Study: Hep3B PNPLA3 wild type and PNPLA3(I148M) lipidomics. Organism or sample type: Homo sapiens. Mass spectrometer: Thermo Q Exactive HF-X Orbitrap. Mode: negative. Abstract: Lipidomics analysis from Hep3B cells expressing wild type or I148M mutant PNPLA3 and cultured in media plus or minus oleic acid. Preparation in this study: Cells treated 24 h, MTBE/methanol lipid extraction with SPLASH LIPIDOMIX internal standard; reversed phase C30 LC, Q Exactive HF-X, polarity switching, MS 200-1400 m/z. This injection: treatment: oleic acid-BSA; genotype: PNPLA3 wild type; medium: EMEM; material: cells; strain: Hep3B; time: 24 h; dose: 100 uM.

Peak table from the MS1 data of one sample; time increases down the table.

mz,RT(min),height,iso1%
229.144,4.04,4.1e4,-
430.069,4.04,3.7e4,-
407.168,4.04,3.7e4,-
548.297,4.06,1.4e5,30
279.233,4.06,6.3e4,-
283.264,4.06,6.0e4,-
221.154,4.06,4.6e4,-
1003.672,4.06,4.2e4,-
239.092,4.06,4.1e4,-
230.986,4.06,3.6e4,-
610.267,4.07,4.9e4,-
231.985,4.07,3.6e4,-
299.919,4.09,8.8e4,-
534.356,4.11,5.2e4,-
359.071,4.11,3.8e4,-
222.878,4.14,4.6e4,-
212.964,4.14,3.6e4,-
828.405,4.31,4.2e4,50
552.367,4.71,5.3e4,32
464.314,4.80,1.6e5,32
299.259,4.95,5.4e4,19
582.377,4.96,1.1e5,34
554.382,4.99,5.9e4,43
494.325,5.01,3.6e4,36
635.417,5.16,6.4e4,39
355.158,5.20,8.0e4,-
255.233,5.30,1.0e5,-
407.168,5.32,4.5e4,-
315.254,5.32,3.7e4,-
227.981,5.33,4.4e4,-
274.977,5.33,4.0e4,-
212.979,5.35,3.1e5,-
333.095,5.37,6.0e4,-
760.585,5.37,5.9e4,-
204.970,5.37,5.2e4,-
265.148,5.37,5.0e4,-
269.212,5.37,4.9e4,-
759.591,5.37,4.2e4,-
827.517,5.37,4.2e4,-
242.994,5.37,3.6e4,-
560.887,5.38,5.5e4,-
650.868,5.38,5.3e4,-
344.979,5.38,5.2e4,-
271.228,5.38,4.2e4,-
280.983,5.38,4.1e4,-
624.868,5.38,3.9e4,-
302.828,5.38,3.6e4,-
862.594,5.40,6.6e4,-
474.285,5.40,6.2e4,-
498.918,5.40,5.8e4,-
686.838,5.40,4.9e4,-
242.176,5.40,4.3e4,-
285.909,5.40,3.7e4,-
840.621,5.41,1.4e5,-
239.092,5.41,7.0e4,-
830.595,5.41,5.6e4,-
426.171,5.43,1.4e5,-
715.613,5.43,1.1e5,-
556.880,5.43,5.5e4,-
243.160,5.43,5.3e4,-
211.097,5.43,4.1e4,-
536.884,5.43,4.0e4,-
604.872,5.43,4.0e4,-
207.088,5.44,1.0e5,-
372.901,5.44,7.4e4,-
482.335,5.44,7.1e4,-
717.612,5.44,5.2e4,-
482.877,5.44,4.6e4,-
215.092,5.44,4.5e4,-
504.936,5.44,4.2e4,-
299.259,5.44,4.1e4,-
462.323,5.44,3.8e4,-
242.943,5.46,2.1e5,-
214.429,5.46,1.0e5,-
758.587,5.46,8.2e4,-
300.975,5.46,8.0e4,-
829.592,5.46,7.8e4,-
394.891,5.46,6.6e4,-
534.887,5.46,5.6e4,-
699.604,5.46,5.4e4,-
424.911,5.46,4.9e4,-
644.851,5.46,4.0e4,-
735.581,5.47,3.4e5,51
316.948,5.47,3.3e5,-
271.016,5.47,3.1e5,-
293.176,5.47,2.9e5,21
743.594,5.47,2.5e5,41
563.504,5.47,2.3e5,34
378.918,5.47,2.3e5,-
446.905,5.47,2.1e5,-
514.893,5.47,1.9e5,-
310.931,5.47,1.8e5,-
349.236,5.47,1.6e5,32
452.922,5.47,1.5e5,-
508.876,5.47,1.5e5,-
582.880,5.47,1.3e5,-
294.950,5.47,1.2e5,-
662.422,5.47,1.1e5,-
368.961,5.47,1.1e5,-
362.942,5.47,8.7e4,-
299.919,5.47,8.2e4,-
417.223,5.47,7.8e4,-
288.936,5.47,7.4e4,-
576.863,5.47,7.4e4,-
236.105,5.47,7.3e4,-
550.864,5.47,7.3e4,-
588.897,5.47,6.9e4,-
766.621,5.47,6.9e4,62
348.954,5.47,6.8e4,-
400.909,5.47,6.5e4,-
716.616,5.47,6.4e4,-
723.626,5.47,6.3e4,-
492.899,5.47,6.2e4,-
396.890,5.47,6.1e4,-
295.228,5.47,5.5e4,-
602.875,5.47,5.3e4,-
637.432,5.47,5.0e4,-
670.863,5.47,3.9e4,-
329.233,5.47,3.9e4,-
280.966,5.47,3.7e4,-
742.632,5.49,2.5e5,44
811.582,5.49,2.5e5,45
325.184,5.49,2.5e5,23
839.619,5.49,2.0e5,-
473.282,5.49,1.9e5,-
481.332,5.49,1.8e5,-
264.934,5.49,1.8e5,-
339.200,5.49,1.4e5,30
440.888,5.49,1.3e5,-
304.914,5.49,1.3e5,-
214.426,5.49,1.1e5,-
520.910,5.49,1.0e5,-
430.929,5.49,8.5e4,-
313.238,5.49,8.5e4,-
585.487,5.49,8.1e4,-
409.311,5.49,8.1e4,-
533.143,5.49,7.0e4,-
618.851,5.49,6.9e4,-
530.867,5.49,6.6e4,-
221.154,5.49,6.5e4,-
462.879,5.49,6.3e4,-
411.206,5.49,5.3e4,-
566.905,5.49,4.5e4,-
262.075,5.49,4.4e4,-
297.162,5.49,4.1e4,-
436.949,5.49,3.7e4,-
283.191,5.49,3.6e4,-
527.337,5.49,3.6e4,-
791.613,5.49,3.5e4,-
357.280,5.50,1.0e5,37
210.883,5.50,7.8e4,-
212.881,5.50,6.0e4,-
841.624,5.50,5.4e4,-
319.116,5.50,4.9e4,-
311.223,5.50,4.5e4,-
298.957,5.50,4.5e4,-
239.129,5.50,4.0e4,-
229.144,5.50,4.0e4,-
486.003,5.50,3.5e4,-
210.969,5.90,4.9e4,-
533.291,5.94,4.9e4,29
601.279,5.96,3.5e4,34
622.409,6.01,7.8e4,-
596.393,6.04,8.6e4,-
534.356,6.07,2.3e5,34
804.576,6.07,6.7e4,34
508.340,6.10,9.7e4,28
300.096,6.13,1.8e5,-
737.580,6.16,8.3e4,-
764.607,6.18,7.0e4,25
738.583,6.21,4.0e4,-
859.587,6.22,2.9e5,61
735.582,6.22,2.3e5,-
811.582,6.24,1.0e5,58
839.619,6.24,7.7e4,65
715.613,6.24,7.4e4,52
760.585,6.24,4.4e4,-
744.598,6.24,3.5e4,-
742.632,6.25,1.2e5,56
446.376,6.27,6.6e4,45
797.165,6.39,3.9e4,52
214.431,6.49,4.1e4,-
727.648,6.57,4.3e4,-
725.642,6.58,2.8e5,-
214.433,6.63,3.8e4,-
743.595,6.66,7.4e4,-
492.346,6.75,2.9e5,29
214.430,6.75,3.8e4,-
760.585,6.78,5.9e4,-
431.317,6.78,3.6e4,-
494.362,6.80,5.2e4,-
839.487,7.00,7.4e4,68
409.311,7.06,6.5e4,-
1043.050,7.07,3.5e4,-
901.545,7.09,4.3e4,-
862.594,7.09,3.5e4,-
520.910,7.10,1.1e5,14
452.922,7.10,6.5e4,-
348.954,7.10,5.6e4,-
857.572,7.10,3.7e4,47
